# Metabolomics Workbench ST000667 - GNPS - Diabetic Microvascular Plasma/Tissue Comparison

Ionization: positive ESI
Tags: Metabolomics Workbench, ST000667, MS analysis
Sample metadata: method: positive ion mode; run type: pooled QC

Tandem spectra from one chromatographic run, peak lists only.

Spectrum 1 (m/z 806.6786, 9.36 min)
(184.0748,6)
(343.2563,15)
(422.3269,5)
(443.0304,2)
(465.3941,1)
(495.4370,22)
(519.3608,2)
(519.4380,6)
(521.4501,7)
(523.4680,4)
(533.4153,2)
(535.4420,2)
(547.4722,4)
(549.4791,9)
(575.5031,53)
(577.5193,24)
(601.5142,3)
(603.5372,11)
(680.6152,9)
(695.2939,2)
(702.6024,61)
(721.4474,2)
(721.4967,3)
(743.4973,4)
(746.6110,7)
(747.4740,2)
(789.6395,5)
(806.6801,100)

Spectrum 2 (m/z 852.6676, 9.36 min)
(116.9699,4)
(195.0363,100)
(195.1641,6)
(563.4988,7)
(579.5354,5)
(658.6445,8)
(682.6397,5)
(687.5768,8)
(688.5715,38)
(801.6378,11)
(805.5966,4)
(817.6509,7)
(817.6870,4)
(835.6583,4)
(852.6718,63)

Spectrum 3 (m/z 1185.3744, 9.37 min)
(225.0429,4)
(281.0499,7)
(342.0226,1)
(355.0715,28)
(429.0986,13)
(503.1058,24)
(680.6536,8)
(687.5508,6)
(687.5953,6)
(1152.2715,30)
(1152.3253,8)
(1168.2694,25)
(1168.3141,36)
(1168.3412,3)
(1168.3750,5)
(1185.3706,100)

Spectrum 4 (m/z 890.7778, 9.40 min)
(243.2103,2)
(261.2212,7)
(317.2455,2)
(573.4861,18)
(575.5021,4)
(576.5023,4)
(577.5159,29)
(590.4887,4)
(591.4910,6)
(592.4977,3)
(593.5029,4)
(599.5013,22)
(603.5235,5)
(616.5042,4)
(617.5035,6)
(837.7292,10)
(855.7415,100)
(873.7431,6)
(890.7715,88)

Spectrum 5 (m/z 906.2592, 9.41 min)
(147.0650,3)
(149.0443,2)
(207.0320,5)
(221.0841,19)
(225.0425,3)
(239.0944,3)
(266.9986,5)
(281.0509,21)
(285.0090,2)
(295.1028,10)
(299.0613,6)
(326.9656,2)
(341.0176,22)
(355.0694,51)
(359.0283,7)
(369.1219,5)
(400.9838,5)
(415.0360,9)
(429.0871,68)
(475.0022,2)
(489.0545,5)
(503.1062,13)
(563.0718,1)
(577.1242,5)
(651.1436,6)
(889.2307,10)
(903.3376,5)
(906.2545,100)

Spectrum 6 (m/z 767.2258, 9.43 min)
(73.0492,4)
(149.0470,2)
(207.0302,9)
(223.0633,33)
(225.0375,2)
(266.9991,21)
(281.0494,45)
(285.0053,3)
(297.0837,12)
(299.0768,9)
(324.9822,6)
(341.0193,27)
(355.0708,100)
(359.0273,7)
(371.1043,73)
(371.1261,3)
(415.0376,5)
(429.0867,38)
(445.1202,30)
(445.1503,3)
(503.1114,12)
(602.8581,3)
(749.6134,4)
(765.1805,2)
(767.2282,53)

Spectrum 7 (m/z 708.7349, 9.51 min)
(147.1153,2)
(161.1320,2)
(175.1475,2)
(217.1943,2)
(287.2751,2)
(305.2457,4)
(367.3357,15)
(369.3507,100)
(411.3646,2)
(673.5908,47)
(690.6202,2)
(708.7370,10)

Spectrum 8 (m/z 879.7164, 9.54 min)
(59.0630,4)
(285.2194,1)
(317.2065,2)
(355.0697,1)
(576.5001,3)
(577.5307,3)
(579.5022,2)
(597.4732,1)
(683.3667,1)
(685.4047,1)
(685.4281,1)
(685.5465,39)
(717.5978,1)
(819.4436,1)
(819.5812,10)
(821.6633,1)
(862.5684,1)
(879.7271,100)

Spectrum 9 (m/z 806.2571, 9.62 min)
(59.0629,100)
(223.0619,15)
(224.0703,8)
(266.9981,13)
(268.9853,12)
(281.0508,25)
(282.0520,9)
(283.0415,6)
(297.0826,16)
(341.0207,11)
(342.0149,7)
(342.0335,8)
(343.0132,8)
(355.0717,51)
(356.0709,33)
(357.0655,29)
(358.0703,10)
(371.1016,40)
(372.1067,21)
(373.1010,25)
(429.0880,12)
(430.0885,10)
(445.1181,24)
(446.1113,15)
(447.1173,21)
(501.6934,15)
(505.1001,7)
(577.5214,6)

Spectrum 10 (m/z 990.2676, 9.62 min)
(207.0281,2)
(217.0271,1)
(221.0796,1)
(223.0593,8)
(225.0472,1)
(266.9950,5)
(281.0505,12)
(297.0824,8)
(299.0605,6)
(341.0218,18)
(355.0684,51)
(359.0205,1)
(359.0388,1)
(371.0986,52)
(372.1023,3)
(415.0402,4)
(429.0874,26)
(445.1183,28)
(446.1187,1)
(447.1280,1)
(503.1093,9)
(519.1400,5)
(795.6247,3)
(795.6614,4)
(796.6508,2)
(927.5398,2)
(930.3982,1)
(990.2729,100)

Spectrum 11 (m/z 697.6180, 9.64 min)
(59.0624,20)
(195.0354,3)
(581.5391,2)
(582.5469,24)
(624.5015,37)
(697.6185,100)

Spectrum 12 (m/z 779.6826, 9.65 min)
(59.0630,5)
(193.0175,1)
(221.0493,4)
(222.0473,2)
(237.0401,3)
(238.0408,3)
(239.0591,1)
(461.2805,1)
(462.2969,2)
(473.3252,3)
(474.3195,3)
(474.3363,4)
(480.3044,3)
(491.3386,5)
(492.3416,7)
(508.3356,2)
(578.5133,1)
(714.5803,3)
(726.6165,4)
(743.4508,3)
(744.6239,60)
(761.6275,2)
(761.7463,4)
(762.6312,15)
(769.6420,6)
(779.6777,100)

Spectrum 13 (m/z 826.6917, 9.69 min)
(161.1308,5)
(262.2458,1)
(265.2491,2)
(525.3814,1)
(527.4078,43)
(529.4400,2)
(542.4894,4)
(603.4844,1)
(603.5306,54)
(809.6642,5)
(826.6843,100)

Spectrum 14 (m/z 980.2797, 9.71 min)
(147.0654,3)
(149.0442,2)
(207.0314,4)
(221.0838,17)
(225.0423,3)
(239.0939,3)
(266.9979,3)
(281.0500,27)
(295.1026,10)
(299.0606,11)
(326.9642,3)
(341.0169,17)
(355.0687,35)
(359.0268,5)
(369.1208,7)
(400.9823,3)
(415.0347,13)
(429.0861,47)
(474.9995,2)
(489.0517,3)
(503.1044,47)
(563.0712,2)
(577.1232,3)
(651.1393,2)
(725.1574,3)
(963.2471,13)
(977.1180,5)
(980.2697,100)

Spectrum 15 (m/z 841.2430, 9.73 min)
(221.0823,4)
(223.0631,16)
(225.0396,4)
(266.9980,9)
(268.9787,3)
(281.0515,31)
(297.0828,16)
(299.0597,6)
(341.0173,20)
(355.0697,83)
(359.0272,4)
(369.1207,4)
(371.1006,93)
(415.0375,4)
(429.0871,32)
(445.1189,43)
(503.1047,15)
(519.1419,7)
(519.4414,15)
(521.4556,11)
(543.4426,3)
(573.4864,7)
(599.5051,10)
(601.5169,7)
(628.9932,5)
(823.6718,4)
(823.7065,5)
(841.2443,100)

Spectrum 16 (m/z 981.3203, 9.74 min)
(147.0651,6)
(207.0319,8)
(221.0845,36)
(222.0850,12)
(225.0420,6)
(266.9980,5)
(281.0508,64)
(282.0516,30)
(295.1035,16)
(296.1026,8)
(299.0621,17)
(300.0619,8)
(341.0184,34)
(342.0192,18)
(355.0706,76)
(356.0714,46)
(359.0280,7)
(369.1209,11)
(370.1225,6)
(415.0364,20)
(416.0381,15)
(429.0888,100)
(430.0899,82)
(503.1068,76)
(504.1079,83)
(726.1599,5)
(964.2516,32)
(978.1048,7)

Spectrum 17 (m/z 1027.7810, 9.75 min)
(59.0630,5)
(207.0302,3)
(223.0650,5)
(225.0415,2)
(266.9973,5)
(281.0491,9)
(282.0474,3)
(297.0822,6)
(298.0773,2)
(299.0607,6)
(341.0179,11)
(342.0122,2)
(355.0675,33)
(356.0750,8)
(359.0231,4)
(371.1017,35)
(372.1024,9)
(415.0371,4)
(429.0869,15)
(430.0903,7)
(445.1224,23)
(446.1192,7)
(503.1118,4)
(504.1091,3)
(519.1403,3)
(907.5597,2)
(985.2539,12)
(1027.7886,100)

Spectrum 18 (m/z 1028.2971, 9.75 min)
(59.0630,2)
(223.0637,2)
(266.9993,1)
(281.0522,4)
(282.0518,2)
(297.0811,2)
(299.0682,1)
(341.0178,3)
(342.0088,1)
(342.0305,1)
(355.0699,13)
(356.0710,3)
(357.0670,2)
(359.0219,1)
(371.1006,14)
(372.0996,3)
(372.1134,1)
(373.0973,2)
(429.0906,5)
(430.0841,1)
(431.0853,1)
(445.1201,7)
(446.1190,2)
(503.1021,1)
(504.1157,1)
(519.1381,1)
(1024.9670,1)
(1028.2915,100)

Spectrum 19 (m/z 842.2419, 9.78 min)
(223.0626,15)
(266.9985,10)
(281.0516,28)
(282.0522,8)
(297.0833,11)
(299.0614,8)
(341.0181,20)
(355.0694,69)
(356.0707,24)
(357.0687,11)
(371.1008,54)
(372.1021,20)
(373.0992,9)
(429.0883,28)
(430.0899,9)
(445.1207,22)
(446.1207,9)
(496.4437,13)
(543.4388,12)
(545.4544,100)
(547.4717,56)
(571.4731,34)
(573.4888,13)
(597.4865,34)
(599.5031,44)
(602.5216,9)
(825.6979,48)
(842.2448,84)

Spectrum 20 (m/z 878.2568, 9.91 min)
(147.0657,2)
(207.0312,5)
(221.0846,3)
(223.0631,17)
(225.0451,5)
(266.9983,14)
(268.9740,2)
(281.0489,29)
(285.0094,5)
(297.0811,14)
(299.0645,7)
(341.0161,25)
(342.0145,2)
(355.0685,91)
(356.0691,3)
(359.0298,5)
(371.0998,64)
(372.1096,3)
(429.0878,42)
(445.1172,34)
(446.1205,2)
(503.1088,11)
(597.4763,3)
(651.1416,3)
(873.6525,2)
(873.6910,14)
(873.7267,3)
(878.2493,100)

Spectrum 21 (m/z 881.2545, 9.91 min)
(223.0627,9)
(266.9966,7)
(268.9923,6)
(281.0488,14)
(282.0482,11)
(283.0469,8)
(341.0179,11)
(343.0136,7)
(355.0709,43)
(356.0702,23)
(357.0658,19)
(358.0700,9)
(371.1025,32)
(372.1056,20)
(373.0950,22)
(374.0996,14)
(429.0905,8)
(430.0904,10)
(431.0831,10)
(432.0938,8)
(445.1162,13)
(446.1200,13)
(447.1186,11)
(559.4688,10)
(561.4819,9)
(798.6605,13)
(863.7058,7)
(881.2500,100)

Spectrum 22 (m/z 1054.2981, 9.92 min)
(147.0649,3)
(149.0443,2)
(207.0320,5)
(221.0838,17)
(225.0425,3)
(239.0945,3)
(266.9985,3)
(281.0502,24)
(295.1025,12)
(299.0610,10)
(326.9644,2)
(341.0167,13)
(355.0685,45)
(359.0277,4)
(369.1213,9)
(373.0807,2)
(400.9836,3)
(415.0354,13)
(429.0864,37)
(475.0010,1)
(489.0523,4)
(503.1048,38)
(577.1240,17)
(799.1763,3)
(1021.2341,3)
(1037.2657,22)
(1050.8975,6)
(1054.2889,100)

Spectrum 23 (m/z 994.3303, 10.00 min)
(149.0443,2)
(217.0143,3)
(221.0829,23)
(225.0448,1)
(281.0473,7)
(295.1011,17)
(295.1278,3)
(341.0209,3)
(369.1197,23)
(605.0724,6)
(649.5164,5)
(673.5103,7)
(673.5421,1)
(799.6791,5)
(849.6779,2)
(851.6907,2)
(911.7234,9)
(977.3136,5)
(994.3280,100)

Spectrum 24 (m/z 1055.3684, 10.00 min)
(147.0657,4)
(207.0319,6)
(221.0846,29)
(222.0853,9)
(266.9989,4)
(281.0515,43)
(282.0517,17)
(295.1035,13)
(296.1034,5)
(299.0612,12)
(300.0626,4)
(341.0177,17)
(342.0198,9)
(355.0702,100)
(356.0710,57)
(369.1217,8)
(370.1219,5)
(415.0364,13)
(416.0373,9)
(429.0890,54)
(430.0895,39)
(503.1078,43)
(504.1088,40)
(577.1264,12)
(578.1275,13)
(1022.2374,4)
(1038.2704,35)
(1051.9103,9)

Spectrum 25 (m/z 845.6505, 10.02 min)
(261.2211,3)
(263.2366,3)
(545.4551,12)
(546.4590,20)
(547.4711,64)
(548.4747,100)
(549.4866,17)
(550.4907,28)
(571.4705,9)
(572.4739,18)
(573.4864,19)
(574.4906,36)
(575.5021,4)
(576.5059,7)
(599.5024,34)
(600.5060,75)
(601.5186,4)
(602.5189,10)
(810.7012,7)
(827.7127,3)
(828.7144,48)
(843.0223,3)

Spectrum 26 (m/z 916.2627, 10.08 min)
(281.0512,4)
(297.0832,2)
(341.0222,3)
(355.0714,14)
(356.0667,4)
(371.1013,11)
(372.1068,3)
(373.1001,2)
(429.0897,6)
(445.1206,5)
(446.1263,2)
(578.5208,2)
(601.5110,4)
(602.5063,3)
(603.5358,42)
(604.5368,100)
(605.5425,9)
(616.4991,4)
(880.7346,3)
(898.7560,20)
(912.8674,2)
(916.2663,27)

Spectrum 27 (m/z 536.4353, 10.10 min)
(107.0849,3)
(133.0997,7)
(147.0701,9)
(157.0982,8)
(159.1149,13)
(169.0994,8)
(171.1175,13)
(172.1307,4)
(185.1342,4)
(195.0405,7)
(199.1497,11)
(203.1781,12)
(223.0598,6)
(223.1446,5)
(279.2093,7)
(281.0460,86)
(299.0714,9)
(326.9643,42)
(341.0259,11)
(415.0310,22)
(429.3436,7)
(444.3796,62)
(503.0910,16)
(503.1085,6)
(503.1306,10)
(519.1231,12)
(519.1476,7)
(536.4371,100)

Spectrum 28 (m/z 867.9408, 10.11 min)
(265.2552,10)
(495.4100,4)
(495.4373,84)
(521.4521,100)
(523.2434,8)
(523.4774,37)
(549.4858,86)
(551.5110,14)
(565.8011,4)
(577.5168,75)
(578.5244,14)
(579.5042,11)
(579.5399,12)
(580.5384,14)
(611.8818,15)
(799.6611,17)
(820.5972,5)

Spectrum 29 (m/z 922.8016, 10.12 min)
(311.2369,6)
(312.2393,6)
(313.2709,5)
(337.2708,4)
(338.2802,4)
(339.2870,4)
(574.4894,9)
(575.4998,46)
(576.5049,100)
(577.5066,90)
(599.5018,24)
(600.5021,26)
(601.5096,34)
(602.5188,20)
(603.5249,17)
(622.4852,12)
(623.4970,20)
(624.5049,22)
(625.5143,55)
(626.5177,9)
(627.5259,14)
(648.5024,24)
(649.5055,26)
(650.5187,4)
(651.5189,8)
(887.7331,5)
(905.7503,86)
(919.8134,4)

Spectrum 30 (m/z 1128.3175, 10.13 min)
(147.0648,2)
(149.0440,1)
(207.0315,3)
(221.0836,13)
(225.0418,2)
(239.0939,2)
(266.9982,2)
(281.0500,16)
(295.1023,10)
(299.0609,6)
(326.9654,1)
(341.0166,10)
(355.0683,32)
(359.0269,3)
(369.1210,8)
(400.9834,2)
(415.0353,7)
(429.0862,36)
(489.0535,3)
(503.1052,23)
(563.0718,1)
(577.1241,9)
(651.1426,6)
(873.1982,2)
(1095.2527,4)
(1111.2843,22)
(1124.6805,5)
(1128.3082,100)

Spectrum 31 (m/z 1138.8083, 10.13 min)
(207.0309,3)
(221.0819,5)
(223.0668,4)
(266.9961,5)
(281.0510,12)
(295.1003,3)
(297.0834,4)
(299.0591,5)
(341.0164,12)
(342.0207,3)
(355.0690,40)
(356.0676,6)
(357.0645,5)
(359.0286,3)
(371.0977,35)
(372.1000,6)
(415.0409,5)
(429.0898,26)
(430.0792,3)
(431.0869,3)
(433.0875,3)
(445.1190,27)
(446.1208,8)
(503.1071,14)
(519.1304,3)
(901.7251,3)
(1128.3220,19)
(1138.8073,100)

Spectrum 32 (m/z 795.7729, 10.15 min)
(493.4235,3)
(494.4277,4)
(495.4391,42)
(496.4440,70)
(521.4553,54)
(522.4595,100)
(523.4715,17)
(524.4748,35)
(549.4875,29)
(550.4908,63)
(551.5004,5)
(552.5049,11)
(577.5178,24)
(578.5216,63)
(606.5493,3)
(778.6946,3)
(793.1750,2)

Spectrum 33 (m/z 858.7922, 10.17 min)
(261.2200,4)
(263.2362,3)
(337.2747,3)
(339.2884,3)
(559.4718,29)
(561.4872,100)
(563.5038,32)
(571.4727,3)
(573.4858,18)
(575.5031,9)
(577.5203,3)
(585.4849,19)
(587.5027,13)
(589.5158,3)
(599.5036,62)
(601.5186,32)
(823.7161,5)
(841.7256,36)

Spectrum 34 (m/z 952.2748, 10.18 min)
(223.0633,6)
(267.0031,8)
(281.0515,22)
(285.0046,3)
(297.0857,4)
(299.0666,5)
(341.0180,17)
(355.0716,62)
(359.0278,7)
(371.1016,58)
(372.0977,4)
(429.0876,27)
(445.1166,31)
(503.1110,9)
(519.1401,5)
(585.4573,4)
(601.5231,3)
(623.4906,3)
(647.4995,8)
(649.5205,3)
(669.4843,3)
(934.8450,5)
(948.6516,4)
(948.7657,4)
(949.6832,3)
(952.2715,100)

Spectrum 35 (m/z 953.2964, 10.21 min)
(207.0304,12)
(223.0613,12)
(266.9992,14)
(281.0490,31)
(297.0817,13)
(341.0157,29)
(342.0189,11)
(355.0698,100)
(356.0685,24)
(357.0697,15)
(371.0999,83)
(372.0975,14)
(372.1096,10)
(373.0967,21)
(429.0860,52)
(430.0775,13)
(430.0962,16)
(445.1177,48)
(446.1151,25)
(447.1138,10)
(503.1130,15)
(519.1445,23)
(601.5192,9)
(648.5102,22)
(670.4789,9)
(893.6885,20)
(917.8550,24)
(935.8577,19)

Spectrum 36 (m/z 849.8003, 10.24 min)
(264.2388,3)
(265.2453,4)
(547.4700,8)
(548.4748,30)
(549.4797,63)
(550.4860,96)
(551.4926,97)
(552.4968,75)
(553.5081,9)
(554.5139,7)
(573.4886,9)
(574.4915,40)
(575.4940,86)
(576.4973,100)
(577.5114,65)
(578.5131,54)
(579.5265,5)
(580.5278,4)
(601.5220,4)
(602.5218,21)
(603.5248,46)
(604.5248,48)
(605.5458,3)
(606.5378,3)
(814.7227,7)
(832.7356,36)
(847.0419,3)

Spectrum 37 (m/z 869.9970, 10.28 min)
(265.2722,72)
(509.4456,100)
(535.4573,44)
(549.5038,45)
(588.5993,46)
(596.4861,93)
(787.6891,18)

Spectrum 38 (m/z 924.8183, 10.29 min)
(287.2364,6)
(288.2384,6)
(337.2708,6)
(338.2780,6)
(339.2857,12)
(340.2915,9)
(429.3727,15)
(575.5015,16)
(576.5065,39)
(577.5099,36)
(578.5187,11)
(579.5279,10)
(599.5017,11)
(601.5151,43)
(602.5209,83)
(603.5244,100)
(604.5353,32)
(605.5386,34)
(623.4998,13)
(624.5060,33)
(625.5121,51)
(626.5175,30)
(627.5282,56)
(649.5173,6)
(650.5260,15)
(651.5223,21)
(889.7578,8)
(907.7651,90)

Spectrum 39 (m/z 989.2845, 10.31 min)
(221.0881,3)
(223.0655,6)
(266.9988,7)
(281.0511,17)
(285.0133,4)
(295.0958,3)
(297.0826,9)
(299.0587,4)
(341.0164,17)
(355.0683,74)
(359.0268,4)
(371.1015,59)
(372.0949,3)
(415.0346,4)
(429.0880,40)
(445.1207,22)
(503.1033,10)
(519.1407,6)
(577.1144,4)
(603.5401,3)
(903.7441,49)
(903.8002,5)
(904.7480,26)
(906.7440,11)
(928.7374,3)
(929.7073,3)
(971.7803,5)
(989.2858,100)

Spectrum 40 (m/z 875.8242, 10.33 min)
(59.0623,5)
(261.2195,4)
(262.2251,5)
(263.2321,5)
(264.2399,4)
(314.2780,4)
(573.4890,6)
(574.4913,22)
(575.4949,55)
(576.5016,87)
(577.5109,95)
(578.5160,100)
(579.5257,55)
(580.5262,44)
(599.5029,6)
(600.5055,41)
(601.5089,87)
(602.5132,86)
(603.5247,15)
(604.5303,13)
(840.7430,11)
(858.7526,81)

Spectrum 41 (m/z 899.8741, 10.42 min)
(203.1790,7)
(204.1820,3)
(269.2260,7)
(270.2301,4)
(287.2372,12)
(288.2399,7)
(313.2737,8)
(314.2769,4)
(339.2893,8)
(340.2933,4)
(552.5012,3)
(575.5015,5)
(576.5054,10)
(577.5177,67)
(578.5206,100)
(598.4891,2)
(599.5031,18)
(600.5063,35)
(601.5191,4)
(602.5215,8)
(603.5364,2)
(604.5363,4)
(625.5180,19)
(626.5221,42)
(864.7496,4)
(881.8496,4)
(882.7609,39)
(896.8858,4)

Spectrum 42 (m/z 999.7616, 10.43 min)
(116.9701,3)
(134.9781,3)
(143.1164,9)
(195.0345,99)
(195.0573,4)
(575.4891,6)
(577.5215,3)
(578.5300,3)
(601.5266,8)
(652.5416,11)
(849.7709,2)
(865.7234,3)
(879.7225,3)
(879.7593,18)
(917.7473,8)
(939.7392,19)
(939.7769,9)
(982.7028,42)
(999.7593,100)

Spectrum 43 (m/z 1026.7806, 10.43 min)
(116.9677,5)
(195.0354,100)
(196.0388,11)
(355.0679,3)
(371.1024,3)
(429.0835,3)
(853.7120,4)
(1026.7698,98)

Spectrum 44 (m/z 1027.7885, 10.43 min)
(116.9682,4)
(195.0359,100)
(196.0403,19)
(197.0424,4)
(266.9948,3)
(281.0502,3)
(341.0255,3)
(342.0066,4)
(355.0648,15)
(356.0691,5)
(357.0692,3)
(359.0165,3)
(371.1023,6)
(372.1047,4)
(429.0847,7)
(430.0759,2)
(445.1226,7)
(446.1281,5)
(853.7486,3)
(854.7158,7)
(879.7380,4)
(1027.7855,99)

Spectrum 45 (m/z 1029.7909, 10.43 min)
(130.1574,2)
(173.0800,29)
(195.0346,36)
(196.0410,38)
(207.0288,3)
(237.0962,18)
(281.0522,17)
(285.9974,14)
(355.0710,26)
(357.0692,38)
(371.0983,23)
(372.1003,12)
(373.0898,6)
(445.1153,17)
(446.1237,4)
(447.1140,4)
(639.4950,33)
(853.7113,61)
(879.7285,100)
(879.7751,18)
(880.7529,24)
(881.7236,24)
(956.7040,43)
(970.6917,28)
(1011.9425,6)

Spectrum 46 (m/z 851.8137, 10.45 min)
(264.2423,2)
(549.4807,7)
(550.4919,19)
(551.4939,38)
(552.5022,47)
(553.5092,49)
(554.5112,29)
(575.4987,9)
(576.5066,50)
(577.5099,100)
(578.5141,87)
(579.5246,21)
(580.5253,19)
(604.5367,4)
(605.5399,8)
(606.5456,7)
(834.7474,3)

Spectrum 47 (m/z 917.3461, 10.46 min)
(610.8920,3)
(611.8791,17)
(612.8839,100)
(613.8913,73)
(614.8951,10)
(917.3421,85)

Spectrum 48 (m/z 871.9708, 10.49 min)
(119.0930,4)
(149.1299,2)
(250.2492,15)
(252.2655,4)
(265.2617,4)
(267.0057,6)
(563.5072,100)
(565.5275,28)
(572.5480,4)
(572.5794,49)
(574.4979,2)
(574.5851,11)
(574.6219,7)
(575.5018,45)
(577.5187,48)
(589.5201,74)
(598.5021,11)
(598.5858,6)
(600.5888,9)
(603.5219,31)
(603.5557,8)
(854.6846,3)
(854.8251,29)

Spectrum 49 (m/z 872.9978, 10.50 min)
(233.1948,2)
(239.2386,4)
(250.2584,4)
(263.2406,4)
(268.2703,3)
(313.2742,7)
(337.2735,2)
(551.5004,13)
(573.4841,34)
(573.5693,11)
(575.5047,100)
(575.5829,6)
(577.5181,20)
(579.5407,5)
(599.5034,72)
(601.5197,16)
(603.5085,2)
(603.5371,5)
(855.7421,29)

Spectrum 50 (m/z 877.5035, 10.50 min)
(263.2386,2)
(264.2429,2)
(265.2496,3)
(266.2574,3)
(314.2759,3)
(575.5013,21)
(575.6503,3)
(576.5072,64)
(577.5107,100)
(578.5207,94)
(579.5242,82)
(580.5272,24)
(601.5186,16)
(602.5223,61)
(603.5253,99)
(604.5292,39)
(605.5407,7)
(606.5451,4)
(859.7578,7)
(859.7884,3)
(860.7655,12)
(874.9636,4)

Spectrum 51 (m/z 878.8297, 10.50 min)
(59.0644,8)
(263.2363,3)
(264.2395,4)
(549.5009,3)
(576.5043,24)
(577.5133,57)
(578.5132,92)
(578.6637,4)
(579.5210,100)
(580.5283,62)
(581.5314,34)
(602.5256,18)
(603.5233,49)
(604.5275,80)
(605.5333,57)
(606.5404,7)
(607.5554,7)
(820.7067,3)
(860.7501,3)
(861.7745,25)
